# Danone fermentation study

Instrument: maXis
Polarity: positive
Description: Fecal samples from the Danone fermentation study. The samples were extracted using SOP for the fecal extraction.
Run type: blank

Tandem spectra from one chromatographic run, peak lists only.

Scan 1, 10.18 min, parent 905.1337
101.071 = 188
117.092 = 121
157.122 = 242
337.105 = 177
365.138 = 124
559.509 = 146
603.403 = 126
735.480 = 124
878.589 = 160
885.092 = 208
901.531 = 135
901.597 = 770
902.099 = 1000
902.618 = 607
903.048 = 115
903.113 = 671
903.627 = 508
905.146 = 553

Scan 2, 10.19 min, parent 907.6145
87.045 = 88
157.115 = 40
291.221 = 40
549.828 = 46
573.376 = 43
849.574 = 44
860.610 = 42
863.564 = 53
884.612 = 101
903.089 = 54
903.600 = 72
903.738 = 51
904.124 = 47
904.609 = 46
904.872 = 43
905.144 = 267
905.635 = 232
907.617 = 1000

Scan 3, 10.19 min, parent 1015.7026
87.044 = 402
157.124 = 215
175.103 = 224
291.217 = 187
661.455 = 173
851.812 = 160
881.570 = 160
908.445 = 169
930.620 = 247
931.122 = 215
966.177 = 192
979.915 = 155
994.677 = 219
995.180 = 343
1006.964 = 160
1012.122 = 169
1012.729 = 279
1015.710 = 1000

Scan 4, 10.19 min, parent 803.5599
81.031 = 180
87.044 = 343
117.093 = 127
175.135 = 131
247.828 = 133
554.375 = 238
727.485 = 112
782.059 = 122
795.553 = 131
796.218 = 204
799.657 = 116
800.549 = 867
800.891 = 1000
801.034 = 114
801.227 = 492
801.565 = 740
801.742 = 109
801.917 = 283

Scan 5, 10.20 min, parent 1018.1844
81.031 = 20
87.043 = 82
175.134 = 24
203.132 = 36
287.191 = 21
429.291 = 21
962.949 = 26
994.695 = 50
995.182 = 50
995.683 = 65
997.679 = 20
1013.731 = 21
1015.132 = 30
1015.208 = 245
1015.707 = 333
1016.223 = 217
1016.632 = 24
1018.186 = 1000

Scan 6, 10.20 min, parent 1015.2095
87.044 = 325
117.089 = 342
145.088 = 211
203.129 = 261
255.155 = 203
261.172 = 219
389.254 = 160
573.879 = 139
660.977 = 215
661.448 = 148
810.675 = 148
994.667 = 561
995.170 = 460
995.676 = 481
996.197 = 312
997.218 = 295
1012.742 = 143
1015.196 = 1000

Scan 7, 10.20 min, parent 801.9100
87.044 = 1000
99.082 = 593
101.099 = 517
117.092 = 483
157.103 = 648
313.198 = 879
337.105 = 582
467.303 = 538
525.345 = 505
621.418 = 802
670.970 = 714
684.962 = 747
760.519 = 637
779.261 = 550
798.907 = 604
799.231 = 550
799.600 = 648
799.898 = 495

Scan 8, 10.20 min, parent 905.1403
157.124 = 202
226.953 = 97
337.104 = 151
520.803 = 73
653.446 = 76
775.548 = 73
879.103 = 197
884.597 = 76
885.122 = 250
901.595 = 861
901.662 = 128
901.749 = 88
902.106 = 1000
902.611 = 599
903.142 = 363
903.599 = 78
903.639 = 116
905.141 = 258

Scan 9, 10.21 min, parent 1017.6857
81.031 = 19
87.045 = 102
158.965 = 22
286.175 = 18
452.277 = 21
881.580 = 21
994.678 = 37
995.181 = 58
995.698 = 19
996.195 = 44
1013.765 = 38
1014.240 = 20
1015.032 = 20
1015.141 = 32
1015.210 = 241
1015.517 = 20
1015.708 = 297
1017.684 = 1000

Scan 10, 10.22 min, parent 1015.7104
81.031 = 237
87.044 = 1000
117.090 = 145
118.104 = 95
169.084 = 97
203.131 = 242
233.171 = 108
341.195 = 134
457.263 = 155
880.574 = 105
994.690 = 226
995.174 = 469
995.681 = 276
996.175 = 100
1012.192 = 126
1012.725 = 232
1013.747 = 147
1015.706 = 895

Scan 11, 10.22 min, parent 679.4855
81.027 = 26
87.041 = 47
117.090 = 36
200.124 = 33
233.177 = 35
248.166 = 37
258.165 = 41
267.182 = 30
337.106 = 306
338.107 = 97
339.102 = 31
365.136 = 1000
366.135 = 203
487.328 = 36
676.451 = 63
677.129 = 33
677.409 = 345
677.606 = 33

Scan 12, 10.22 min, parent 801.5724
87.044 = 1000
157.120 = 169
233.176 = 214
314.199 = 169
448.320 = 210
467.308 = 188
554.365 = 184
661.459 = 210
684.957 = 199
730.640 = 207
737.522 = 195
765.493 = 173
786.896 = 256
795.543 = 222
797.732 = 192
798.666 = 195
799.600 = 173
801.563 = 771

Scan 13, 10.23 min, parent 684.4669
81.033 = 437
87.044 = 1000
117.090 = 605
175.134 = 490
186.124 = 311
200.123 = 500
203.132 = 245
215.145 = 416
258.162 = 346
273.194 = 259
302.204 = 315
337.099 = 255
363.932 = 280
365.132 = 283
367.149 = 329
682.802 = 255
682.833 = 231
684.471 = 731

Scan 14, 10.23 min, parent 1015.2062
81.030 = 142
87.045 = 362
117.092 = 211
145.090 = 77
203.128 = 211
319.213 = 81
341.195 = 95
573.369 = 77
800.020 = 81
939.625 = 83
994.676 = 182
995.190 = 316
995.669 = 154
996.231 = 87
1011.200 = 97
1012.724 = 142
1013.226 = 79
1015.207 = 1000

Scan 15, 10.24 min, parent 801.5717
81.032 = 131
87.044 = 350
203.133 = 136
229.145 = 152
273.185 = 291
305.869 = 144
325.216 = 313
380.252 = 152
428.314 = 158
554.876 = 206
563.377 = 249
612.317 = 134
795.532 = 136
796.908 = 134
799.234 = 160
799.570 = 275
799.892 = 291
801.574 = 1000

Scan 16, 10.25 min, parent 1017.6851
87.042 = 94
117.092 = 24
203.128 = 47
226.116 = 19
262.172 = 22
417.245 = 24
475.280 = 19
766.520 = 25
965.669 = 20
966.170 = 52
994.677 = 64
995.171 = 56
995.693 = 32
996.200 = 32
1015.120 = 21
1015.210 = 229
1015.701 = 245
1017.686 = 1000

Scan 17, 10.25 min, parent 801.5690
87.045 = 324
117.090 = 330
175.136 = 481
229.149 = 324
287.180 = 288
325.230 = 366
438.288 = 361
467.303 = 413
467.817 = 309
641.439 = 272
669.445 = 298
679.464 = 309
795.562 = 298
796.227 = 450
798.886 = 335
799.586 = 387
799.909 = 393
801.565 = 1000

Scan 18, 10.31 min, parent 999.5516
337.104 = 1000
338.109 = 229
341.229 = 22
685.434 = 139
686.441 = 64
999.561 = 23

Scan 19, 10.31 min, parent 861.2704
99.083 = 81
117.092 = 108
438.787 = 82
496.331 = 74
554.885 = 70
583.405 = 104
612.919 = 97
795.554 = 72
802.880 = 243
803.206 = 86
804.568 = 82
857.601 = 70
858.564 = 79
858.927 = 83
859.276 = 299
859.609 = 426
859.706 = 82
861.260 = 1000

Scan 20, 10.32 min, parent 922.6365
99.080 = 192
234.168 = 123
333.834 = 119
677.982 = 248
685.431 = 258
686.800 = 126
789.986 = 151
791.001 = 126
918.615 = 126
918.966 = 767
919.322 = 236
919.641 = 255
919.720 = 145
920.166 = 201
920.529 = 207
920.625 = 248
921.128 = 264
922.642 = 1000

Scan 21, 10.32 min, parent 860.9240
117.090 = 132
157.123 = 103
185.118 = 90
271.149 = 128
467.811 = 95
496.335 = 94
525.351 = 263
762.618 = 103
795.535 = 103
802.903 = 178
803.228 = 237
803.554 = 187
804.240 = 120
824.060 = 99
857.948 = 99
858.570 = 246
859.269 = 370
860.923 = 1000

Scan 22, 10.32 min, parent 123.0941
83.058 = 58
123.092 = 1000

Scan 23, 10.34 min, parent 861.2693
117.093 = 82
549.425 = 80
622.426 = 57
641.926 = 60
679.489 = 53
802.886 = 86
803.213 = 99
803.548 = 80
803.883 = 82
804.213 = 85
857.727 = 62
858.604 = 59
858.924 = 86
858.982 = 64
859.293 = 140
859.616 = 290
859.711 = 116
861.260 = 1000

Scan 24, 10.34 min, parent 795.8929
81.031 = 111
87.044 = 170
99.080 = 156
130.099 = 122
186.125 = 165
233.172 = 130
244.168 = 109
273.188 = 146
305.878 = 109
389.252 = 161
409.269 = 100
438.292 = 172
554.874 = 137
641.424 = 120
747.488 = 113
792.533 = 161
793.493 = 1000
793.631 = 135

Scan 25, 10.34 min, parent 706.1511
99.083 = 59
175.136 = 57
200.131 = 58
293.191 = 61
337.090 = 53
361.204 = 47
364.987 = 42
365.135 = 1000
366.138 = 206
405.172 = 47
430.762 = 40
493.315 = 43
623.420 = 44
703.520 = 72
703.587 = 48
704.154 = 100
704.491 = 134
706.149 = 353

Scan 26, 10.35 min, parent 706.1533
81.031 = 54
87.046 = 64
95.058 = 55
200.121 = 45
295.857 = 57
337.112 = 116
365.136 = 1000
366.017 = 73
366.142 = 201
367.144 = 60
687.809 = 100
702.493 = 53
702.997 = 48
703.429 = 45
703.511 = 70
704.158 = 47
704.480 = 135
706.147 = 274

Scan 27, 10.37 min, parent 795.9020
117.090 = 313
157.083 = 117
215.146 = 103
233.172 = 129
247.827 = 130
267.176 = 203
286.864 = 95
438.287 = 198
447.283 = 92
447.312 = 121
467.305 = 167
554.378 = 138
563.376 = 92
679.456 = 109
689.453 = 111
747.492 = 127
793.058 = 95
793.499 = 1000

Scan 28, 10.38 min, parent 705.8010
81.031 = 117
87.043 = 117
117.093 = 101
200.112 = 62
261.166 = 51
302.202 = 61
313.198 = 46
337.102 = 54
365.076 = 49
365.137 = 1000
366.136 = 184
439.209 = 47
702.499 = 100
702.978 = 53
703.482 = 100
703.820 = 197
704.160 = 87
705.807 = 718

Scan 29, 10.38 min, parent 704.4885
81.030 = 112
87.042 = 276
101.097 = 95
117.089 = 89
157.116 = 80
215.129 = 108
216.151 = 74
286.874 = 88
365.090 = 119
365.135 = 1000
366.133 = 231
371.245 = 86
599.726 = 76
681.455 = 74
686.451 = 82
701.128 = 88
702.487 = 78
702.813 = 88

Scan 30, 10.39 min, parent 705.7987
87.043 = 179
117.091 = 139
175.129 = 58
247.171 = 56
295.853 = 64
337.103 = 63
365.135 = 1000
366.140 = 128
400.237 = 57
525.357 = 55
670.963 = 56
699.959 = 63
702.510 = 92
703.442 = 56
703.522 = 62
703.813 = 128
704.145 = 179
705.800 = 916

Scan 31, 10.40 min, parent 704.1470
81.030 = 212
87.045 = 475
117.092 = 130
203.129 = 107
255.155 = 148
303.212 = 122
365.100 = 130
365.133 = 1000
366.126 = 181
371.231 = 130
395.156 = 112
427.663 = 189
642.458 = 105
675.340 = 102
699.502 = 128
701.479 = 110
701.643 = 107
702.472 = 158

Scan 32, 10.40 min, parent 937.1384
177.118 = 64
282.998 = 60
371.242 = 68
525.318 = 62
649.479 = 104
875.607 = 64
913.634 = 104
914.139 = 166
922.631 = 77
933.239 = 79
933.652 = 83
934.168 = 215
934.562 = 72
934.666 = 166
934.753 = 153
935.169 = 216
935.554 = 72
937.137 = 1000

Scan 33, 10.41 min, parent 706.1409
81.031 = 88
87.044 = 189
117.090 = 62
200.124 = 85
203.132 = 75
233.173 = 63
365.136 = 833
366.139 = 193
690.134 = 81
690.466 = 82
702.511 = 95
703.499 = 103
703.812 = 240
704.152 = 110
704.435 = 70
704.484 = 284
704.554 = 68
706.147 = 1000

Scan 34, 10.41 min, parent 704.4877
81.029 = 143
87.043 = 220
117.089 = 250
175.134 = 169
203.127 = 150
229.148 = 192
233.171 = 134
258.161 = 197
334.905 = 122
337.104 = 110
365.132 = 1000
366.143 = 220
371.247 = 138
684.454 = 129
687.824 = 110
701.360 = 112
701.998 = 115
702.518 = 157

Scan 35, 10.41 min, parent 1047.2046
87.042 = 73
235.163 = 32
383.268 = 56
738.860 = 33
816.481 = 38
936.637 = 34
1017.697 = 34
1019.196 = 35
1023.686 = 42
1024.183 = 39
1041.748 = 45
1044.226 = 201
1044.635 = 51
1044.734 = 289
1045.095 = 66
1045.229 = 106
1045.429 = 35
1047.203 = 1000

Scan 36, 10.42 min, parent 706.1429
87.045 = 97
117.090 = 63
200.118 = 47
226.959 = 60
258.169 = 52
267.174 = 55
316.204 = 47
325.226 = 42
365.137 = 600
366.140 = 117
626.925 = 42
698.855 = 42
702.490 = 47
702.829 = 55
703.814 = 103
704.149 = 170
704.485 = 171
706.143 = 1000

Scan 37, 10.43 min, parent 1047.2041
87.046 = 30
203.127 = 36
230.145 = 30
359.203 = 42
747.504 = 51
1023.653 = 31
1023.702 = 49
1024.196 = 77
1024.713 = 78
1025.219 = 73
1037.712 = 32
1043.253 = 31
1044.259 = 104
1044.593 = 41
1044.731 = 197
1045.227 = 72
1045.636 = 44
1047.207 = 1000

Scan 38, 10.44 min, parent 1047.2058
81.031 = 36
87.043 = 137
101.072 = 43
115.077 = 32
148.961 = 35
175.137 = 37
200.120 = 42
893.616 = 33
939.638 = 30
960.685 = 29
995.180 = 38
1023.696 = 58
1024.678 = 32
1025.723 = 36
1044.228 = 329
1044.733 = 187
1045.236 = 199
1047.204 = 1000

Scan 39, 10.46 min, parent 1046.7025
81.033 = 25
87.044 = 105
117.087 = 28
175.127 = 29
389.256 = 32
763.478 = 25
906.237 = 25
1018.172 = 29
1023.687 = 26
1024.194 = 37
1024.693 = 44
1043.446 = 27
1044.135 = 47
1044.221 = 232
1044.466 = 28
1044.597 = 31
1044.733 = 165
1046.700 = 1000

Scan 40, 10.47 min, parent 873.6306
255.142 = 29
282.286 = 31
337.104 = 79
559.452 = 44
559.517 = 1000
560.521 = 352
561.519 = 110
593.271 = 36
803.947 = 35
849.557 = 38
865.930 = 38
869.616 = 31
870.105 = 44
870.587 = 53
870.637 = 67
871.587 = 44
871.644 = 48
872.093 = 40

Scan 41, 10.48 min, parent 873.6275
87.042 = 46
295.856 = 43
337.108 = 42
447.293 = 50
559.516 = 1000
560.523 = 554
561.527 = 52
802.879 = 43
821.897 = 49
850.562 = 45
869.297 = 39
870.103 = 54
870.380 = 56
870.578 = 55
870.615 = 43
870.948 = 45
871.083 = 43
871.590 = 54

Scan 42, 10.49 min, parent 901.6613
203.132 = 41
365.136 = 107
366.136 = 74
559.000 = 43
559.516 = 1000
560.523 = 290
561.541 = 61
802.879 = 44
803.558 = 57
879.081 = 52
879.624 = 48
898.952 = 35
899.264 = 40
899.581 = 51
899.630 = 238
899.753 = 40
899.954 = 107
900.150 = 59

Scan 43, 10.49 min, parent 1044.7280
81.031 = 226
87.045 = 399
117.093 = 124
146.086 = 136
175.136 = 179
197.096 = 98
261.165 = 168
313.203 = 107
422.259 = 113
444.279 = 107
1023.711 = 171
1024.183 = 627
1024.257 = 211
1024.684 = 272
1040.672 = 101
1042.270 = 220
1042.749 = 176
1044.726 = 1000

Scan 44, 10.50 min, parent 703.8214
81.030 = 270
87.043 = 245
117.094 = 581
175.136 = 151
186.121 = 277
203.138 = 140
215.149 = 174
229.141 = 170
244.169 = 113
267.182 = 260
287.169 = 113
331.227 = 174
337.097 = 196
365.138 = 1000
675.457 = 119
699.990 = 181
700.490 = 145
703.812 = 653

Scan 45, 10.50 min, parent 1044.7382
87.043 = 1000
117.091 = 146
157.117 = 142
184.887 = 157
200.122 = 341
203.131 = 232
229.146 = 176
233.174 = 266
559.520 = 225
994.729 = 180
998.463 = 176
1023.707 = 348
1024.188 = 352
1024.719 = 329
1041.741 = 236
1042.251 = 213
1042.729 = 195
1044.732 = 992

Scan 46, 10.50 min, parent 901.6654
99.080 = 82
215.145 = 76
559.517 = 1000
560.515 = 406
561.514 = 84
640.422 = 75
686.042 = 76
860.988 = 71
878.596 = 108
879.078 = 78
885.607 = 90
897.724 = 76
898.002 = 73
898.642 = 151
899.273 = 108
899.620 = 584
899.711 = 131
899.964 = 449

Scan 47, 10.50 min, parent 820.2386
81.031 = 195
87.043 = 535
99.082 = 187
337.110 = 386
399.310 = 191
655.774 = 208
802.870 = 174
803.224 = 270
806.881 = 195
816.033 = 469
816.567 = 415
816.619 = 203
817.051 = 498
817.143 = 174
817.713 = 220
817.807 = 208
818.588 = 178
820.232 = 1000

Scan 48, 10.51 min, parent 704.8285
81.030 = 138
87.044 = 370
117.093 = 283
175.133 = 245
200.119 = 144
215.146 = 170
229.142 = 185
244.168 = 170
261.174 = 111
267.173 = 125
306.208 = 145
316.205 = 119
365.136 = 1000
366.139 = 259
702.162 = 192
702.502 = 206
702.825 = 123
704.822 = 335

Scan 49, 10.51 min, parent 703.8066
87.042 = 222
101.097 = 105
117.089 = 105
175.113 = 141
186.128 = 146
200.122 = 152
215.146 = 150
247.834 = 105
261.160 = 97
305.868 = 164
365.137 = 1000
503.324 = 105
679.804 = 99
699.958 = 99
701.603 = 125
703.812 = 323

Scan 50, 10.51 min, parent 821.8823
87.045 = 159
117.091 = 111
203.125 = 138
258.159 = 129
369.253 = 103
559.516 = 188
802.892 = 221
803.214 = 445
803.544 = 116
803.890 = 114
817.897 = 127
818.239 = 107
818.567 = 116
818.936 = 109
819.072 = 107
819.901 = 164
820.229 = 251
821.892 = 1000

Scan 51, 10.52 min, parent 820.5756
81.027 = 394
87.046 = 1000
233.173 = 485
337.227 = 475
764.752 = 414
780.943 = 455
785.496 = 626
792.597 = 465
800.551 = 434
802.894 = 646
803.216 = 485
803.325 = 434
803.545 = 455
816.551 = 606
817.697 = 545
818.592 = 626
818.770 = 535
820.576 = 980

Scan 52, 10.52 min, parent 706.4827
81.030 = 53
87.044 = 130
101.095 = 23
117.092 = 113
186.125 = 31
203.128 = 23
229.145 = 37
233.176 = 30
244.166 = 53
247.829 = 35
365.137 = 281
366.141 = 79
698.810 = 30
703.813 = 105
704.146 = 133
704.483 = 176
704.838 = 86
706.483 = 1000

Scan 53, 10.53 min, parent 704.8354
81.029 = 119
87.044 = 345
101.100 = 76
175.132 = 141
186.122 = 103
200.122 = 89
258.166 = 112
331.222 = 74
365.136 = 1000
371.246 = 119
394.239 = 84
574.888 = 84
621.413 = 76
690.480 = 80
702.163 = 71
704.835 = 288

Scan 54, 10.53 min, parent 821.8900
99.078 = 124
117.092 = 268
157.123 = 147
289.275 = 111
337.104 = 116
579.386 = 113
618.824 = 126
685.444 = 152
797.572 = 149
803.214 = 165
803.550 = 327
803.893 = 294
806.904 = 113
818.588 = 137
818.921 = 245
819.921 = 373
820.235 = 515
821.887 = 1000

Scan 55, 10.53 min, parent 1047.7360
87.043 = 547
203.129 = 224
337.099 = 256
661.456 = 157
707.472 = 142
803.589 = 138
816.656 = 150
994.691 = 169
1023.686 = 228
1024.207 = 358
1024.699 = 354
1025.225 = 209
1037.220 = 165
1044.227 = 803
1044.712 = 524
1045.232 = 1000
1045.732 = 681
1045.896 = 193

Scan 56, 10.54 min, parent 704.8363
81.029 = 212
87.044 = 259
117.090 = 216
175.138 = 98
186.125 = 223
203.120 = 93
215.145 = 104
233.182 = 130
244.165 = 90
264.168 = 92
276.849 = 114
365.138 = 1000
366.141 = 173
371.252 = 97
389.247 = 112
701.364 = 108
702.160 = 89
704.826 = 283

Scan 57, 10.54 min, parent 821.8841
87.043 = 138
117.090 = 81
371.233 = 90
533.335 = 130
726.113 = 75
785.523 = 73
786.543 = 90
802.891 = 85
803.227 = 174
803.573 = 140
803.887 = 83
818.244 = 90
818.599 = 96
818.924 = 93
819.590 = 88
819.905 = 288
820.239 = 634
821.891 = 1000

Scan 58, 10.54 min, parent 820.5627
87.043 = 481
99.080 = 277
203.125 = 145
229.142 = 225
287.698 = 128
405.270 = 125
481.352 = 156
785.941 = 131
802.885 = 211
803.212 = 329
803.563 = 263
816.559 = 277
816.791 = 197
817.056 = 322
817.870 = 177
818.070 = 183
818.936 = 173
820.564 = 1000

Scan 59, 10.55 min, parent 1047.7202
196.103 = 24
310.937 = 24
317.199 = 27
327.703 = 23
443.045 = 26
531.316 = 24
739.456 = 24
994.652 = 24
999.947 = 24
1000.381 = 24
1023.690 = 64
1024.202 = 45
1024.698 = 83
1044.225 = 145
1044.733 = 193
1045.231 = 228
1045.726 = 100
1047.725 = 1000

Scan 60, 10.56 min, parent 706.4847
87.044 = 34
99.079 = 40
117.091 = 40
175.132 = 59
244.174 = 40
273.185 = 33
302.215 = 34
331.211 = 40
365.136 = 366
366.141 = 43
409.270 = 39
612.916 = 33
703.817 = 76
704.153 = 115
704.476 = 111
704.830 = 86
704.970 = 34
706.486 = 1000

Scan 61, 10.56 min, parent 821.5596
87.045 = 230
591.364 = 144
610.423 = 222
685.448 = 178
713.481 = 189
769.531 = 148
802.888 = 248
803.217 = 485
803.557 = 285
803.902 = 163
817.875 = 178
818.418 = 208
818.589 = 474
818.888 = 156
819.200 = 167
819.629 = 226
819.779 = 200
819.899 = 1000

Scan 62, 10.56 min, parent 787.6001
87.044 = 128
124.086 = 101
175.130 = 269
187.037 = 528
233.179 = 123
307.229 = 116
472.307 = 118
533.425 = 121
763.510 = 153
783.563 = 198
783.857 = 141
784.038 = 138
784.206 = 221
784.537 = 133
785.512 = 754
785.650 = 191
786.016 = 1000
787.597 = 447

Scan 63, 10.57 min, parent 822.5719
81.031 = 198
87.045 = 351
249.147 = 186
399.301 = 190
802.889 = 528
803.217 = 754
803.591 = 266
804.220 = 568
806.442 = 234
806.542 = 210
818.603 = 331
819.256 = 198
819.672 = 218
819.894 = 492
820.230 = 645
820.555 = 1000
820.914 = 428
821.032 = 355

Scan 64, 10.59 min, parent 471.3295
96.926 = 56
106.967 = 39
213.237 = 53
229.217 = 35
322.947 = 58
322.996 = 42
337.033 = 33
337.105 = 159
360.332 = 39
405.191 = 37
412.750 = 40
423.330 = 35
426.764 = 56
468.544 = 75
469.291 = 109
469.323 = 54
469.366 = 46
471.330 = 1000

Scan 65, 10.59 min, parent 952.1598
149.132 = 148
163.079 = 176
165.098 = 148
204.159 = 152
229.145 = 157
233.178 = 190
234.165 = 157
244.008 = 143
293.201 = 143
424.336 = 148
764.994 = 138
767.053 = 148
883.610 = 143
930.635 = 176
932.166 = 138
934.448 = 162
949.177 = 157
952.169 = 1000

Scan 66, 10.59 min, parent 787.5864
87.043 = 155
124.082 = 111
137.107 = 164
175.133 = 81
187.037 = 196
293.203 = 83
624.552 = 94
700.968 = 96
716.635 = 87
747.481 = 111
783.536 = 504
783.853 = 147
784.020 = 111
784.211 = 147
784.530 = 149
785.351 = 98
785.519 = 755
786.022 = 1000

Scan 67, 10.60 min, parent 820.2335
175.134 = 274
200.121 = 259
287.181 = 348
337.105 = 393
342.210 = 249
371.244 = 249
705.467 = 254
786.539 = 368
797.252 = 249
802.880 = 592
803.563 = 348
816.075 = 582
816.570 = 508
816.696 = 572
817.061 = 309
817.557 = 289
818.280 = 373
820.237 = 1000

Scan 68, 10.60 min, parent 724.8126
229.146 = 44
247.841 = 58
316.203 = 49
337.109 = 75
397.379 = 59
429.291 = 45
551.326 = 55
685.438 = 1000
686.438 = 291
687.437 = 71
706.141 = 63
706.479 = 77
706.818 = 81
720.977 = 51
721.526 = 87
721.593 = 59
721.636 = 76
722.633 = 51

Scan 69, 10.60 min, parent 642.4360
87.046 = 151
106.964 = 112
117.091 = 164
261.148 = 95
302.210 = 151
326.988 = 122
337.100 = 132
409.758 = 115
436.991 = 99
496.325 = 105
510.327 = 105
598.070 = 128
605.933 = 99
639.529 = 151
640.409 = 1000
640.484 = 145
640.914 = 655
642.443 = 451

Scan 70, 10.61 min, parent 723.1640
87.044 = 204
226.957 = 71
277.259 = 58
309.294 = 97
337.099 = 106
351.246 = 86
406.345 = 86
597.401 = 73
685.443 = 1000
686.449 = 379
691.396 = 60
698.471 = 82
719.566 = 126
720.476 = 126
720.970 = 87
721.494 = 266
721.612 = 133
723.158 = 95

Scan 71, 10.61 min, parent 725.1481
81.030 = 95
87.044 = 121
226.952 = 88
233.177 = 99
256.167 = 69
663.429 = 70
685.441 = 1000
686.438 = 440
687.439 = 141
706.806 = 141
707.170 = 102
721.511 = 98
722.517 = 116
722.641 = 121
723.172 = 297
723.497 = 267
723.555 = 98
725.147 = 964

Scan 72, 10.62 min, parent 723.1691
87.044 = 315
99.082 = 161
322.715 = 92
325.225 = 124
603.411 = 109
685.295 = 97
685.437 = 1000
685.501 = 99
686.445 = 363
706.161 = 107
707.480 = 101
720.002 = 120
720.154 = 172
720.471 = 131
721.087 = 97
721.453 = 92
721.500 = 180
723.165 = 131

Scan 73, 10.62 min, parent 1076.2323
320.876 = 87
410.962 = 80
589.905 = 106
664.985 = 87
836.862 = 87
952.370 = 87
991.732 = 80
1025.151 = 87
1029.296 = 87
1031.074 = 93
1047.200 = 180
1047.748 = 113
1064.372 = 84
1072.563 = 84
1073.231 = 161
1073.741 = 357
1074.253 = 116
1076.232 = 1000

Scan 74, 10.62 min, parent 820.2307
87.042 = 327
99.081 = 160
101.097 = 234
233.177 = 208
337.103 = 160
389.270 = 208
483.301 = 178
802.896 = 242
803.219 = 234
803.554 = 186
816.070 = 290
816.565 = 349
816.872 = 242
817.081 = 190
817.573 = 193
818.262 = 193
818.579 = 216
820.232 = 1000
